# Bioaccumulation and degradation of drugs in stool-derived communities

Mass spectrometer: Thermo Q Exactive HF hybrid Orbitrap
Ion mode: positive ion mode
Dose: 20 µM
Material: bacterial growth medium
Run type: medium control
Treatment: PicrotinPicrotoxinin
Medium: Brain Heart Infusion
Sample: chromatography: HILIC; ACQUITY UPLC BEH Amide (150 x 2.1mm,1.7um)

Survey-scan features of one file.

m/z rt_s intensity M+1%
430.2414 179 4.0e6 -
247.6581 179 3.2e6 -
289.1871 179 3.1e6 -
391.2012 179 2.4e6 -
533.2744 179 1.2e6 -
231.6228 179 1.1e6 -
229.6762 179 6.9e5 -
411.2171 179 6.5e5 -
416.2503 179 5.0e5 -
99.0920 179 4.8e5 -
213.0983 179 2.7e6 -
285.1193 179 1.6e6 -
347.2044 179 1.1e6 -
257.1792 179 9.9e5 -
477.7513 179 6.6e5 76
219.1472 179 6.1e5 -
493.1779 179 5.7e5 -
120.6073 179 5.5e5 -
213.1345 179 4.5e5 -
201.1236 179 3.6e5 -
321.1406 180 3.4e6 -
391.1461 180 2.4e6 -
657.3282 180 1.3e6 57
662.8231 180 1.3e6 92
695.3419 180 1.1e6 45
416.2259 180 1.1e6 -
558.3243 180 1.1e6 -
260.0531 180 9.4e5 -
64.0327 180 6.2e5 -
503.2825 180 4.6e5 -
331.1974 180 4.5e5 -
437.2463 180 4.3e5 -
340.1982 180 3.7e5 -
64.0337 180 3.6e5 -
347.1928 180 3.4e6 15
319.1977 180 2.4e6 -
318.1298 180 1.9e6 -
375.1987 180 1.6e6 -
219.1340 180 1.5e6 -
578.7964 180 9.3e5 70
314.1462 180 9.3e5 -
523.2649 180 8.9e5 -
534.2520 180 8.0e5 -
249.0718 180 6.7e5 -
418.2291 180 6.0e5 -
267.1564 180 5.6e5 -
291.1742 180 5.3e5 -
406.1576 180 4.6e5 -
633.3452 180 3.9e5 -
62.0395 180 3.6e5 -
414.2590 180 3.6e5 -
461.2724 180 3.3e5 -
211.6419 180 3.2e5 -
208.6527 180 3.1e6 21
266.1788 180 2.6e6 27
333.1882 180 2.1e6 -
251.1665 180 1.9e6 -
319.1614 180 1.8e6 -
294.1482 180 1.7e6 -
388.2919 180 1.6e6 22
473.2721 180 1.5e6 -
222.6557 180 1.3e6 -
221.0769 180 1.3e6 -
416.2981 180 1.2e6 -
489.2670 180 1.1e6 -
523.7533 180 1.1e6 23
244.1715 180 8.8e5 -
233.1246 180 8.1e5 -
226.0824 180 7.8e5 -
662.3173 180 7.7e5 -
225.6449 180 6.4e5 -
322.1546 180 6.2e5 -
429.2458 180 5.4e5 -
445.3137 180 4.9e5 -
588.2923 180 4.5e5 -
548.2935 180 4.3e5 -
323.2001 180 4.2e5 -
127.0868 180 4.1e5 -
80.0499 180 3.9e5 -
342.1408 180 3.2e5 -
270.1197 181 3.0e6 -
194.6496 181 1.7e6 -
230.1682 181 7.6e5 -
374.2147 181 7.1e5 -
287.2442 181 6.6e5 -
349.2073 181 6.3e5 -
376.1463 181 5.8e5 -
459.3292 181 4.6e5 -
448.2392 181 4.4e5 -
459.2560 181 4.1e5 -
408.2096 181 3.9e5 -
377.1304 181 4.1e6 12
338.5129 181 2.0e6 40
649.8195 181 1.7e6 74
361.1829 181 1.7e6 -
467.7409 181 1.5e6 47
163.1078 181 1.1e6 -
277.1506 181 1.1e6 -
346.2086 181 1.1e6 -
215.6480 181 9.4e5 -
